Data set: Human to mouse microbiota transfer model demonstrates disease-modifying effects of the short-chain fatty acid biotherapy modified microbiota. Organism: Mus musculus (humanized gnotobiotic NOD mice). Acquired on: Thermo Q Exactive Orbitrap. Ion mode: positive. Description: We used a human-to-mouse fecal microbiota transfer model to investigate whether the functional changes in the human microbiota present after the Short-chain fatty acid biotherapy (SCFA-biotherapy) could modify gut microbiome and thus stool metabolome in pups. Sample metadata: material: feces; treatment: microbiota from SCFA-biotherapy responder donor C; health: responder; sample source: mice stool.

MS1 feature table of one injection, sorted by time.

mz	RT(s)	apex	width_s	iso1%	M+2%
240.1234	692	1.2e6	32	-	-
454.1943	692	9.9e5	24	-	-
328.1705	692	2.1e6	35	-	-
391.1878	692	2.0e6	20	-	-
127.0729	692	9.4e5	17	-	-
227.0797	693	1.3e6	15	-	-
413.1546	693	1.0e6	16	-	-
255.0969	694	1.8e6	42	-	-
241.0821	694	1.6e6	21	-	-
197.0927	695	1.7e6	25	-	-
173.0561	695	1.2e6	17	-	-
275.0743	695	1.2e6	25	-	-
320.1634	696	2.3e6	16	-	-
144.0658	696	2.1e6	23	-	-
316.1376	696	1.5e6	29	-	-
217.0691	696	1.3e6	45	-	-
323.1244	696	9.9e5	82	-	-
205.1385	697	1.6e6	17	-	-
298.1147	697	1.4e6	17	-	-
333.1660	697	9.5e5	18	-	-
138.0553	698	3.9e6	23	-	-
140.0821	698	1.8e6	14	-	-
303.0652	698	1.7e6	17	-	-
189.1520	698	1.3e6	11	-	-
317.0838	698	1.0e6	70	-	-
148.0972	699	4.8e6	28	-	-
414.2028	699	3.1e6	18	-	-
293.1138	699	2.7e6	24	-	-
173.1289	699	2.2e6	13	-	-
215.1396	699	1.5e6	31	-	-
349.1610	699	1.3e6	22	-	-
251.1030	700	3.1e6	19	-	-
155.0543	700	2.2e6	15	-	-
465.1689	700	1.4e6	9	-	-
355.1624	700	1.3e6	20	-	-
203.1396	700	1.1e6	15	-	-
211.1061	701	3.9e6	17	-	-
310.1146	701	1.8e6	19	-	-
233.1131	701	1.7e6	23	-	-
133.0723	701	1.2e6	14	-	-
195.1352	701	9.8e5	17	-	-
291.1300	701	9.7e5	22	-	-
189.1060	702	1.4e6	15	-	-
207.0870	702	1.0e6	20	-	-
274.1043	703	2.8e6	16	19	-
413.1927	703	1.4e6	18	-	-
296.0860	703	1.2e6	14	-	-
184.1086	703	3.6e6	13	-	-
310.1768	703	1.3e6	22	-	-
270.1091	703	1.0e6	76	-	-
201.1071	704	1.6e6	17	-	-
388.1223	704	1.2e6	33	-	-
654.3112	704	9.8e5	21	-	-
434.2267	705	2.2e6	16	-	-
177.0875	705	2.2e6	20	-	-
222.1340	705	2.1e6	23	-	-
227.1143	705	1.3e6	22	-	-
289.1125	705	1.1e6	39	-	-
138.1029	705	1.1e6	20	-	-
409.1732	705	9.9e5	26	-	-
127.0505	706	4.5e6	17	-	-
185.0644	706	4.4e6	34	-	-
379.1981	706	2.7e6	16	-	-
213.0876	706	1.9e6	18	-	-
363.1765	706	9.8e5	43	-	-
262.1654	706	9.8e5	67	-	-
264.1088	707	4.7e6	37	-	-
342.2112	707	1.8e6	15	-	-
285.1442	707	1.3e6	18	-	-
380.1959	707	1.1e6	25	-	-
313.1034	707	1.0e6	33	-	-
330.1159	708	3.7e6	53	-	-
214.1081	708	1.9e6	23	-	-
305.1233	708	1.5e6	13	-	-
287.1374	708	1.3e6	15	-	-
351.1764	709	1.4e6	21	-	-
288.2041	709	1.3e6	32	-	-
298.1284	709	1.0e6	36	-	-
133.1168	710	2.7e6	67	-	-
206.0453	710	2.1e6	35	-	-
198.1244	710	1.9e6	15	-	-
261.1090	710	1.5e6	33	-	-
147.0768	710	1.4e6	23	-	-
153.0411	710	9.7e5	16	-	-
344.1468	710	9.7e5	27	-	-
175.0720	711	4.5e6	16	-	-
297.1057	711	3.7e6	48	-	-
220.0821	711	1.7e6	39	-	-
214.0826	711	1.3e6	22	-	-
202.1192	712	1.8e6	17	-	-
267.0787	712	1.1e6	16	-	-
375.1883	712	9.6e5	17	-	-
222.0548	713	1.7e6	14	-	-
373.1591	713	1.3e6	17	-	-
146.0816	714	1.7e6	48	-	-
329.0846	714	1.3e6	78	-	-
230.1394	714	3.6e6	19	-	-
313.1528	714	2.8e6	17	-	-
319.1506	714	1.6e6	23	-	-
323.0963	714	1.5e6	28	-	-
264.1450	714	1.4e6	30	-	-
294.1200	715	4.3e6	45	-	-
332.1653	715	1.1e6	21	-	-
300.1201	715	1.0e6	39	-	-
301.1152	716	2.8e6	27	-	-
310.1507	716	1.4e6	19	-	-
301.1389	716	1.2e6	46	-	-
321.1669	716	1.2e6	25	-	-
183.0659	717	2.5e6	15	-	-
315.0887	717	2.4e6	45	-	-
317.1609	717	1.4e6	15	-	-
336.0671	718	1.6e6	27	-	-
174.0460	718	9.3e5	22	-	-
275.0962	719	4.5e6	27	-	-
238.0715	719	3.4e6	27	-	-
246.0973	719	2.9e6	63	-	-
165.0552	719	2.4e6	15	-	-
234.0437	719	9.2e5	13	-	-
144.0771	720	2.5e6	14	-	-
331.1287	720	1.6e6	37	-	-
298.1411	720	9.4e5	25	-	-
209.1396	721	1.5e6	18	-	-
292.1033	722	2.9e6	81	-	-
316.1017	722	2.6e6	25	-	-
347.1245	722	2.5e6	30	-	-
386.1495	722	1.2e6	16	-	-
224.0558	722	1.1e6	16	-	-
253.0820	722	1.0e6	24	-	-
258.0974	723	3.9e6	76	-	-
213.1239	723	3.3e6	46	-	-
104.0708	723	1.9e6	26	-	-
170.0929	725	3.0e6	16	-	-
168.0660	725	4.9e6	15	-	-
289.1760	725	3.5e6	15	-	-
285.0545	725	1.8e6	15	-	-
304.1392	725	1.7e6	21	-	-
401.1675	725	1.3e6	69	-	-
427.1831	725	1.2e6	21	-	-
204.1237	726	3.6e6	27	-	-
260.1975	726	1.9e6	16	-	-
363.1408	726	1.9e6	14	-	-
217.1553	726	1.6e6	16	-	-
330.1542	727	4.3e6	44	-	-
187.0720	727	2.9e6	15	-	-
280.1046	727	1.2e6	60	-	-
309.1441	727	9.3e5	32	-	-
374.0414	728	1.4e6	14	-	-
247.0795	728	1.2e6	42	-	-
185.0927	728	1.2e6	27	-	-
218.1391	728	1.0e6	24	-	-
246.0614	728	9.9e5	14	-	-
325.1005	729	3.5e6	25	-	-
287.1602	729	1.5e6	16	-	-
318.1672	729	1.3e6	30	-	-
159.0769	729	1.1e6	28	-	-
196.0612	730	2.3e6	18	-	-
352.1508	730	1.8e6	21	-	-
164.0459	730	1.6e6	18	-	-
208.0822	730	1.2e6	18	-	-
380.1828	730	9.6e5	16	-	-
310.1149	731	2.2e6	22	-	-
224.1133	731	2.2e6	72	-	-
295.0922	731	1.0e6	43	-	-
203.1033	732	4.3e6	22	-	-
242.1142	732	2.7e6	44	-	-
276.1081	732	1.6e6	27	-	-
195.0247	732	9.8e5	18	-	-
163.0606	732	9.7e5	25	-	-
397.1363	734	4.1e6	24	28	-
271.1412	734	2.3e6	18	-	-
348.1419	734	1.6e6	25	-	-
230.0641	734	9.5e5	26	-	-
200.0925	735	3.8e6	18	-	-
341.1474	735	2.4e6	12	-	-
304.1528	735	2.3e6	27	-	-
228.0334	735	1.5e6	25	-	-
225.0746	735	1.4e6	36	-	-
184.1086	736	1.8e6	17	-	-
204.0983	736	1.4e6	34	-	-
266.1243	736	1.0e6	45	-	-
383.0433	736	1.6e6	16	-	-
222.0769	736	1.1e6	30	-	-
181.0978	736	9.5e5	17	-	-
203.1397	737	2.7e6	15	-	-
388.2557	737	1.5e6	16	-	-
316.1514	737	1.2e6	26	-	-
445.2454	737	9.4e5	24	-	-
252.1448	737	9.2e5	26	-	-
371.1937	738	4.7e6	18	19	-
241.1300	738	4.5e6	18	-	-
254.1504	738	1.8e6	19	-	-
194.1031	738	1.7e6	18	-	-
215.1396	739	1.7e6	16	-	-
263.1122	739	1.3e6	13	-	-
235.0927	739	9.2e5	21	-	-
291.1554	740	3.5e6	40	-	-
447.1586	740	2.7e6	18	-	-
257.0748	740	2.2e6	13	-	-
425.1778	740	2.2e6	18	-	-
257.1131	740	2.1e6	63	-	-
360.1650	740	1.5e6	49	-	-
346.1617	740	1.2e6	20	-	-
385.0404	740	9.7e5	20	-	-
317.1343	740	9.3e5	30	-	-
162.0765	741	4.7e6	26	-	-
245.1501	741	4.2e6	15	11	-
339.1537	741	1.7e6	21	-	-
399.1777	742	2.6e6	36	-	-
274.1403	742	2.2e6	18	-	-
288.1916	742	2.0e6	13	-	-
340.1619	742	1.6e6	15	26	-
247.1408	742	1.2e6	16	-	-
357.1792	743	3.3e6	21	-	-
203.0534	743	2.5e6	28	-	-
409.1819	743	1.9e6	13	-	-
345.1295	743	1.3e6	22	-	-
339.1175	743	1.0e6	64	-	-
332.1705	743	9.5e5	30	-	-
371.1446	744	1.6e6	36	-	-
242.1587	744	1.0e6	17	-	-
441.2132	744	9.8e5	11	-	-
425.2399	745	3.8e6	15	27	-
291.1192	746	1.8e6	53	-	-
211.1061	746	2.7e6	15	-	-
148.0971	746	2.6e6	24	-	-
253.1553	746	1.7e6	14	-	-
314.1718	746	1.6e6	15	-	-
174.1494	746	1.5e6	13	-	-
343.1633	747	2.9e6	23	-	-
173.0562	747	2.1e6	19	-	-
410.1672	747	1.8e6	46	-	-
224.1288	747	1.7e6	17	-	-
231.1709	747	1.7e6	15	-	-
285.0832	747	9.9e5	17	-	-
385.1229	747	9.5e5	36	-	-
174.0391	748	3.9e6	15	-	-
193.0902	748	2.1e6	23	-	-
302.1221	748	1.3e6	22	-	-
195.0384	748	1.3e6	15	-	-
206.0665	749	2.1e6	15	-	-
216.1235	749	1.9e6	19	-	-
587.1382	750	1.5e6	20	42	-
334.1253	750	1.4e6	40	-	-
430.1944	750	9.9e5	43	-	-
240.1235	751	4.1e6	15	-	-
146.1180	751	1.9e6	14	-	-
273.0022	751	1.2e6	15	-	-
565.1560	752	4.4e6	24	29	-
258.1339	752	3.9e6	18	-	-
244.1296	752	3.1e6	22	-	-
305.0850	752	2.2e6	17	-	-
340.1252	752	1.5e6	25	-	-
276.1443	752	1.2e6	15	-	-
373.2092	752	1.1e6	17	-	-
199.0705	752	9.4e5	75	-	-
427.2452	753	1.3e6	16	-	-
240.0978	753	1.3e6	33	-	-
329.1832	753	1.0e6	23	-	-
307.0931	754	1.6e6	19	-	-
359.1630	754	1.6e6	14	-	-
316.0858	754	1.5e6	18	-	-
358.1360	754	1.3e6	15	-	-
407.1665	755	1.7e6	14	-	-
345.1786	755	1.3e6	15	-	-
348.1926	755	1.1e6	17	-	-
306.0815	756	2.1e6	16	-	-
304.1026	756	1.2e6	97	-	-
116.1058	756	1.1e6	6	-	-
472.2817	756	9.6e5	36	-	-
284.0996	756	4.9e6	19	-	-
362.1756	756	4.8e6	27	-	-
116.0820	756	4.5e6	12	-	-
224.0558	756	2.8e6	15	-	-
246.0377	756	2.4e6	16	-	-
219.1344	756	1.8e6	25	-	-
403.1829	756	1.6e6	32	-	-
380.1817	756	1.5e6	18	-	-
367.1517	756	1.4e6	24	-	-
262.0927	756	1.2e6	36	-	-
476.3295	756	1.1e6	90	-	-
168.0659	756	1.0e6	15	-	-
176.1286	757	5.0e6	15	-	-
138.0528	757	4.6e6	15	-	-
117.0682	757	2.5e6	17	-	-
271.1015	757	1.3e6	18	-	-
379.1715	757	1.2e6	23	-	-
160.0350	757	1.1e6	11	-	-
162.0554	758	3.9e6	17	-	-
302.1363	758	3.0e6	35	-	-
383.1548	758	2.5e6	26	30	-
701.4940	758	2.1e6	189	-	-
240.1348	758	1.8e6	18	-	-
366.1303	758	1.5e6	18	-	-
354.0577	758	1.2e6	16	-	-
132.0658	758	1.1e6	16	-	-
401.2153	758	1.1e6	12	-	-
353.1712	758	1.0e6	27	-	-
268.0929	759	4.1e6	44	15	-
411.0574	759	4.1e6	60	-	-
322.1883	759	2.4e6	18	-	-
295.1276	759	1.4e6	25	-	-
351.2510	759	1.2e6	59	-	-
366.1773	759	1.1e6	19	-	-
259.1656	759	1.1e6	18	-	-
361.2085	759	1.1e6	24	-	-
390.1876	759	1.0e6	14	-	-
289.0495	759	9.6e5	17	-	-
273.1449	760	4.8e6	20	-	-
231.1346	760	3.0e6	12	-	-
375.1993	760	9.5e5	15	-	-
196.0975	761	3.6e6	15	-	-
252.0596	761	2.9e6	14	-	-
173.0926	761	2.7e6	27	-	-
327.1578	761	2.3e6	18	-	-
234.9184	761	1.8e6	51	-	-
224.0923	761	1.7e6	15	-	-
247.1656	761	1.4e6	20	-	-
118.0747	762	3.5e6	15	-	-
433.0395	762	2.1e6	51	-	-
200.0276	762	1.7e6	12	-	-
208.1186	762	1.6e6	30	-	-
298.1150	762	1.1e6	24	-	-
217.1553	762	1.0e6	23	-	-
372.1414	762	9.3e5	13	-	-
116.0640	763	4.4e6	6	-	-
245.1137	763	3.2e6	58	-	-
289.1393	763	3.0e6	27	-	-
168.9465	763	2.9e6	69	-	-
116.1026	763	2.1e6	8	-	-
200.1764	763	2.0e6	22	-	-
259.0925	763	1.9e6	31	-	-
247.0582	763	1.7e6	12	-	-
333.1781	763	1.3e6	19	-	-
310.1504	763	1.1e6	34	-	-
269.0403	763	1.0e6	16	-	-
318.2028	763	1.0e6	24	-	-
465.2103	763	9.9e5	16	-	-
274.0415	763	9.4e5	15	-	-
248.1497	763	9.2e5	17	-	-
175.0603	764	1.9e6	19	-	-
257.1375	764	1.5e6	18	-	-
214.1192	764	1.4e6	29	-	-
116.0400	764	1.3e6	8	-	-
171.0963	764	1.2e6	15	-	-
298.1292	764	1.1e6	21	-	-
121.0813	764	1.0e6	13	-	-
215.0532	765	4.5e6	22	-	-
116.0595	765	3.4e6	5	-	-
248.1247	765	1.8e6	19	-	-
159.0960	765	1.3e6	14	-	-
375.1767	765	1.3e6	18	-	-
143.0343	765	1.1e6	17	-	-
381.1657	765	1.0e6	46	-	-
331.1500	765	9.8e5	44	-	-
205.0824	766	3.4e6	20	-	-
299.1361	766	3.3e6	18	-	-
245.0639	766	3.0e6	27	-	-
116.0876	766	2.5e6	15	-	-
357.1412	766	1.6e6	25	-	-
363.1771	766	1.5e6	24	-	-
133.0498	766	1.3e6	13	-	-
176.6032	766	1.3e6	13	-	-
345.0795	766	1.1e6	29	-	-
344.1551	766	1.1e6	21	-	-
189.0876	766	3.9e6	20	-	-
340.1871	766	2.9e6	15	-	-
337.1625	766	2.4e6	20	-	-
349.1118	766	2.4e6	22	-	-
387.1780	766	1.1e6	25	-	-
463.1510	766	1.0e6	11	-	-
180.0872	767	3.8e6	19	-	-
365.1736	767	1.7e6	16	-	-
278.0638	767	1.4e6	13	-	-
437.1276	768	4.4e6	15	19	-
210.0978	768	1.6e6	24	-	-
303.1551	768	1.0e6	19	-	-
240.1087	769	2.1e6	27	-	-
230.1027	769	1.8e6	41	-	-
267.0979	769	1.5e6	24	-	-
411.2245	770	2.6e6	24	-	-
143.0818	770	2.3e6	15	-	-
210.1131	770	2.0e6	23	-	-
432.1723	770	1.9e6	17	-	-
186.1130	770	1.9e6	12	-	-
234.1340	770	1.7e6	11	-	-
160.1081	771	1.9e6	15	-	-
172.0721	771	1.1e6	24	-	-
223.0820	771	9.4e5	35	-	-
206.1029	772	4.9e6	43	13	-
226.0824	772	1.8e6	15	-	-
184.0722	772	1.4e6	11	-	-
329.0844	772	1.0e6	34	-	-
260.1973	773	3.8e6	21	-	-
391.1870	773	2.3e6	18	-	-
243.0969	773	1.8e6	23	-	-
321.1298	774	1.7e6	26	-	-
343.1118	774	1.6e6	16	-	-
314.2081	774	1.3e6	49	-	-
238.1291	774	1.1e6	17	-	-
129.1025	775	1.9e6	16	-	-
